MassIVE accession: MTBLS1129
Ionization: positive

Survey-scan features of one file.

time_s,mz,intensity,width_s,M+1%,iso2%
7,220.026,6.6e3,3,-,-
10,279.092,6.7e3,4,-,-
10,129.979,4.3e3,3,-,-
10,272.933,5.6e3,4,-,-
10,236.999,4.6e3,3,-,-
11,184.001,6.0e3,12,-,-
11,272.936,6.0e3,3,-,-
12,279.096,6.8e3,8,-,-
13,255.010,4.3e3,3,-,-
13,231.907,5.4e3,10,-,-
14,218.974,4.9e3,3,-,-
15,236.999,4.3e3,2,-,-
16,162.005,5.0e3,7,-,-
16,295.119,1.4e4,2,12,66
16,162.009,4.7e3,3,-,-
17,305.148,8.9e3,2,12,37
17,208.086,4.3e3,2,-,-
17,112.111,2.9e4,2,7,-
17,265.143,7.7e3,2,-,-
18,274.965,8.6e3,2,-,-
18,215.224,4.2e3,2,-,-
18,187.057,2.9e4,2,17,15
18,245.234,2.0e4,2,14,-
18,126.997,9.8e3,2,-,-
18,159.560,5.7e3,2,-,-
18,202.630,5.2e3,2,-,-
18,171.100,5.2e3,1,-,-
18,186.034,4.4e3,2,-,-
18,301.037,2.4e4,1,32,29
18,169.045,2.2e4,1,-,-
18,255.942,2.2e4,3,-,-
18,146.028,2.0e4,2,-,-
18,216.950,1.3e4,2,-,-
18,323.091,1.1e4,2,32,-
18,300.075,9.1e3,1,-,-
18,168.566,8.6e3,2,-,-
18,168.024,8.4e3,2,-,-
18,341.103,7.6e3,2,-,-
18,73.531,6.6e3,2,-,-
18,275.987,5.9e3,3,-,-
